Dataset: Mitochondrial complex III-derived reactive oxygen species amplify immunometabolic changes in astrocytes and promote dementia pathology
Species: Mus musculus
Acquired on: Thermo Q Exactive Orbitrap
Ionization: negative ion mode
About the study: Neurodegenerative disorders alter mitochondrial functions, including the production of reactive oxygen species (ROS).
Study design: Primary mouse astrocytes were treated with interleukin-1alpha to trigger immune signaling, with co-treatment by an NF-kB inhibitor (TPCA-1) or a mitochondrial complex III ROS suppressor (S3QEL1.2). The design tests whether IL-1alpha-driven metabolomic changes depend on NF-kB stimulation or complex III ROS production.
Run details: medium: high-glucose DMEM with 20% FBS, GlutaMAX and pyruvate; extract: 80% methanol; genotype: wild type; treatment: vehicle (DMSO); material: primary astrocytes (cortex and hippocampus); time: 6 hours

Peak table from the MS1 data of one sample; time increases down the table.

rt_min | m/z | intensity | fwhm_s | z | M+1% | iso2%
12.90 | 728.787 | 4.5e4 | 22 | - | - | -
12.90 | 130.039 | 3.7e4 | 15 | - | - | -
12.90 | 316.909 | 3.7e4 | 17 | - | - | -
12.90 | 72.009 | 3.4e4 | 24 | - | - | -
12.90 | 185.118 | 3.3e4 | 16 | - | - | -
12.92 | 154.014 | 9.1e4 | 322 | - | - | -
12.92 | 127.051 | 7.2e4 | 274 | - | - | -
12.92 | 296.895 | 4.3e4 | 17 | - | - | -
12.92 | 414.886 | 4.1e4 | 20 | - | - | -
12.92 | 157.025 | 3.6e4 | 15 | - | - | -
12.92 | 139.938 | 3.4e4 | 21 | - | - | -
12.94 | 510.859 | 2.6e5 | 34 | - | - | -
12.94 | 425.080 | 8.9e4 | 15 | - | - | -
12.94 | 124.051 | 6.5e4 | 106 | - | - | -
12.94 | 480.982 | 5.8e4 | 10 | - | - | -
12.94 | 142.014 | 4.6e4 | 251 | - | - | -
12.94 | 134.036 | 3.8e4 | 25 | - | - | -
12.96 | 171.020 | 8.3e4 | 302 | - | - | -
12.96 | 98.949 | 7.6e4 | 37 | - | - | -
12.96 | 458.852 | 7.1e4 | 26 | - | - | -
12.96 | 136.991 | 6.9e4 | 298 | - | - | -
12.96 | 135.971 | 5.5e4 | 73 | - | - | -
12.96 | 139.999 | 5.0e4 | 36 | - | - | -
12.96 | 165.019 | 3.5e4 | 25 | - | - | -
12.99 | 237.980 | 3.8e5 | 12 | - | - | -
12.99 | 434.864 | 1.3e5 | 16 | - | - | -
12.99 | 305.032 | 8.0e4 | 12 | - | - | -
12.99 | 632.782 | 7.9e4 | 17 | - | - | -
12.99 | 511.846 | 6.3e4 | 36 | - | - | -
12.99 | 94.990 | 5.8e4 | 21 | - | - | -
12.99 | 379.955 | 5.0e4 | 10 | - | - | -
12.99 | 454.838 | 3.5e4 | 11 | - | - | -
12.99 | 178.978 | 3.5e4 | 9 | - | - | -
12.99 | 352.890 | 3.4e4 | 9 | - | - | -
13.01 | 281.978 | 2.0e5 | 12 | - | - | -
13.01 | 532.825 | 1.4e5 | 21 | - | - | -
13.01 | 406.075 | 9.7e4 | 12 | - | - | -
13.01 | 156.066 | 7.4e4 | 292 | - | - | -
13.01 | 630.816 | 6.4e4 | 15 | - | - | -
13.01 | 307.080 | 5.0e4 | 34 | - | - | -
13.01 | 139.007 | 4.7e4 | 21 | - | - | -
13.01 | 254.936 | 3.8e4 | 17 | - | - | -
13.01 | 178.044 | 3.5e4 | 19 | - | - | -
13.01 | 87.045 | 3.5e4 | 27 | - | - | -
13.03 | 133.006 | 2.4e5 | 12 | - | - | -
13.03 | 308.098 | 2.2e5 | 12 | - | - | -
13.03 | 132.973 | 1.6e5 | 12 | - | - | -
13.03 | 144.066 | 1.2e5 | 299 | - | - | -
13.03 | 172.062 | 4.0e4 | 28 | - | - | -
13.03 | 113.061 | 3.9e4 | 26 | - | - | -
13.03 | 138.056 | 3.8e4 | 15 | - | - | -
13.03 | 216.013 | 3.5e4 | 277 | - | - | -
13.05 | 133.054 | 2.0e5 | 11 | - | - | -
13.05 | 336.954 | 9.7e4 | 11 | - | - | -
13.05 | 127.040 | 9.0e4 | 295 | - | - | -
13.05 | 532.842 | 6.9e4 | 21 | - | - | -
13.05 | 434.851 | 6.9e4 | 16 | - | - | -
13.05 | 552.802 | 5.9e4 | 14 | - | - | -
13.05 | 336.886 | 5.2e4 | 16 | - | - | -
13.05 | 108.045 | 4.8e4 | 24 | - | - | -
13.05 | 188.056 | 4.2e4 | 22 | - | - | -
13.05 | 434.930 | 3.7e4 | 6 | - | - | -
13.07 | 156.912 | 1.5e5 | 11 | - | - | -
13.07 | 133.024 | 1.3e5 | 11 | - | - | -
13.07 | 133.003 | 1.3e5 | 14 | - | - | -
13.07 | 141.030 | 1.1e5 | 299 | - | - | -
13.07 | 201.135 | 5.0e4 | 17 | - | - | -
13.07 | 227.201 | 4.7e4 | 17 | - | - | -
13.07 | 163.040 | 4.0e4 | 10 | - | - | -
13.09 | 274.025 | 3.2e5 | 11 | - | - | -
13.09 | 232.939 | 1.1e5 | 16 | - | - | -
13.09 | 290.981 | 1.0e5 | 10 | - | - | -
13.09 | 331.947 | 9.3e4 | 10 | - | - | -
13.09 | 97.041 | 8.3e4 | 252 | - | - | -
13.09 | 171.139 | 7.0e4 | 296 | - | - | -
13.09 | 391.966 | 4.8e4 | 7 | - | - | -
13.09 | 252.960 | 4.2e4 | 10 | - | - | -
13.09 | 121.041 | 4.1e4 | 17 | - | - | -
13.11 | 215.005 | 1.3e5 | 13 | - | - | -
13.11 | 252.973 | 1.0e5 | 14 | - | - | -
13.11 | 196.013 | 9.5e4 | 14 | - | - | -
13.11 | 165.030 | 4.8e4 | 10 | - | - | -
13.11 | 115.007 | 4.3e4 | 18 | - | - | -
13.11 | 270.038 | 3.5e4 | 11 | - | - | -
13.11 | 180.066 | 3.3e4 | 43 | - | - | -
13.13 | 821.888 | 1.8e5 | 20 | - | - | -
13.13 | 919.865 | 1.0e5 | 11 | 1 | 18 | -
13.13 | 90.028 | 7.6e4 | 145 | - | - | -
13.13 | 165.055 | 6.4e4 | 301 | - | - | -
13.13 | 386.969 | 5.5e4 | 9 | - | - | -
13.13 | 152.046 | 4.5e4 | 117 | - | - | -
13.13 | 253.093 | 4.1e4 | 251 | - | - | -
13.13 | 268.916 | 4.0e4 | 9 | - | - | -
13.15 | 338.988 | 1.8e5 | 15 | - | - | -
13.15 | 308.992 | 1.6e5 | 11 | - | - | -
13.15 | 725.911 | 1.5e5 | 23 | - | - | -
13.15 | 319.043 | 9.6e4 | 30 | - | - | -
13.15 | 272.947 | 8.4e4 | 28 | - | - | -
13.15 | 147.020 | 7.1e4 | 276 | - | - | -
13.15 | 941.843 | 5.8e4 | 9 | - | - | -
13.15 | 123.902 | 5.6e4 | 121 | - | - | -
13.15 | 351.104 | 5.3e4 | 15 | - | - | -
13.15 | 823.887 | 4.4e4 | 11 | - | - | -
13.15 | 149.061 | 3.7e4 | 276 | - | - | -
13.17 | 241.012 | 2.0e5 | 15 | - | - | -
13.17 | 155.046 | 1.1e5 | 299 | - | - | -
13.17 | 783.888 | 6.6e4 | 18 | 2 | 63 | -
13.17 | 129.092 | 6.1e4 | 51 | - | - | -
13.17 | 661.978 | 5.4e4 | 11 | - | - | -
13.17 | 832.875 | 4.5e4 | 6 | - | - | -
13.17 | 308.968 | 3.4e4 | 27 | - | - | -
13.19 | 745.894 | 1.3e5 | 27 | 1 | 33 | -
13.19 | 843.867 | 8.4e4 | 9 | - | - | -
13.19 | 361.452 | 6.6e4 | 18 | - | - | -
13.19 | 563.933 | 6.3e4 | 16 | - | - | -
13.19 | 508.012 | 4.3e4 | 15 | - | - | -
13.19 | 116.972 | 3.5e4 | 12 | - | - | -
13.19 | 303.012 | 3.3e4 | 11 | - | - | -
13.19 | 150.056 | 3.3e4 | 263 | - | - | -
13.21 | 313.462 | 2.5e5 | 13 | 2 | 20 | -
13.21 | 734.901 | 1.0e5 | 18 | 2 | 53 | -
13.21 | 136.040 | 8.4e4 | 307 | - | - | -
13.21 | 135.031 | 6.9e4 | 51 | - | - | -
13.21 | 822.890 | 6.1e4 | 22 | - | - | -
13.21 | 701.941 | 4.4e4 | 15 | - | - | -
13.23 | 75.009 | 3.6e5 | 261 | - | - | -
13.23 | 282.462 | 3.3e5 | 15 | - | - | -
13.23 | 603.965 | 2.6e5 | 17 | - | - | -
13.23 | 316.954 | 2.4e5 | 12 | - | - | -
13.23 | 674.922 | 2.2e5 | 16 | 2 | 56 | -
13.23 | 236.987 | 1.9e5 | 11 | - | - | -
13.23 | 349.054 | 1.5e5 | 23 | - | - | -
13.23 | 294.986 | 1.3e5 | 17 | - | - | -
13.23 | 252.490 | 1.3e5 | 13 | - | - | -
13.23 | 334.481 | 1.1e5 | 12 | - | - | -
13.23 | 176.981 | 8.9e4 | 180 | - | - | -
13.23 | 565.961 | 7.5e4 | 12 | - | - | -
13.23 | 830.443 | 6.2e4 | 7 | - | - | -
13.23 | 724.412 | 5.8e4 | 11 | - | - | -
13.23 | 315.958 | 5.7e4 | 13 | - | - | -
13.23 | 94.972 | 5.5e4 | 193 | - | - | -
13.23 | 139.051 | 5.4e4 | 299 | - | - | -
13.23 | 908.960 | 5.1e4 | 10 | - | - | -
13.23 | 841.428 | 4.8e4 | 11 | - | - | -
13.23 | 198.959 | 4.6e4 | 42 | - | - | -
13.23 | 141.056 | 3.8e4 | 68 | - | - | -
13.23 | 283.461 | 3.5e4 | 7 | - | - | -
13.23 | 116.043 | 3.5e4 | 21 | - | - | -
13.23 | 133.036 | 3.4e4 | 16 | - | - | -
13.25 | 286.478 | 2.9e5 | 16 | 2 | 21 | -
13.25 | 546.502 | 2.5e5 | 13 | 2 | 45 | -
13.25 | 724.913 | 2.5e5 | 21 | - | - | -
13.25 | 535.037 | 2.1e5 | 17 | 1 | 22 | -
13.25 | 595.490 | 9.4e4 | 13 | - | - | -
13.25 | 321.480 | 8.0e4 | 8 | - | - | -
13.25 | 260.860 | 7.7e4 | 18 | - | - | -
13.25 | 636.925 | 6.2e4 | 16 | - | - | -
13.25 | 573.963 | 5.9e4 | 13 | - | - | -
13.25 | 781.454 | 5.7e4 | 10 | - | - | -
13.25 | 164.035 | 4.6e4 | 48 | - | - | -
13.27 | 516.972 | 3.5e5 | 11 | 2 | 44 | -
13.27 | 264.976 | 3.1e5 | 13 | 2 | 21 | -
13.27 | 576.946 | 2.3e5 | 12 | 2 | 57 | -
13.27 | 609.961 | 1.2e5 | 16 | - | - | -
13.27 | 626.435 | 9.9e4 | 16 | - | - | -
13.27 | 685.912 | 7.4e4 | 16 | 2 | 70 | -
13.27 | 272.480 | 6.8e4 | 17 | - | - | -
13.27 | 235.992 | 6.7e4 | 15 | - | - | -
13.27 | 217.003 | 6.2e4 | 17 | - | - | -
13.27 | 212.980 | 5.7e4 | 15 | - | - | -
13.27 | 890.418 | 4.7e4 | 10 | - | - | -
13.27 | 314.965 | 4.6e4 | 8 | - | - | -
13.27 | 302.464 | 4.0e4 | 12 | - | - | -
13.27 | 171.041 | 3.6e4 | 33 | - | - | -
13.27 | 172.098 | 3.4e4 | 242 | - | - | -
13.29 | 149.009 | 3.2e5 | 15 | - | - | -
13.29 | 141.019 | 1.4e5 | 45 | - | - | -
13.29 | 157.087 | 1.2e5 | 296 | - | - | -
13.29 | 263.463 | 1.2e5 | 13 | - | - | -
13.29 | 392.903 | 9.2e4 | 17 | - | - | -
13.29 | 588.027 | 5.6e4 | 16 | - | - | -
13.29 | 157.062 | 5.5e4 | 287 | - | - | -
13.29 | 178.978 | 5.3e4 | 56 | - | - | -
13.29 | 141.264 | 5.2e4 | 15 | - | - | -
13.29 | 168.030 | 5.0e4 | 203 | - | - | -
13.29 | 587.939 | 5.0e4 | 7 | - | - | -
13.29 | 334.982 | 4.6e4 | 10 | - | - | -
13.29 | 753.442 | 4.0e4 | 13 | - | - | -
13.31 | 704.456 | 5.1e4 | 16 | - | - | -
13.31 | 578.446 | 4.0e4 | 6 | - | - | -
13.31 | 145.087 | 3.5e4 | 25 | - | - | -
13.33 | 565.001 | 1.0e5 | 12 | - | - | -
13.33 | 663.024 | 7.3e4 | 11 | - | - | -
13.33 | 859.972 | 6.3e4 | 10 | - | - | -
13.33 | 735.900 | 4.9e4 | 20 | - | - | -
13.33 | 179.046 | 4.2e4 | 233 | - | - | -
13.33 | 256.236 | 4.1e4 | 183 | - | - | -
13.35 | 647.916 | 1.5e5 | 23 | 1 | 24 | -
13.35 | 454.976 | 7.1e4 | 25 | - | - | -
13.35 | 421.425 | 6.2e4 | 23 | - | - | -
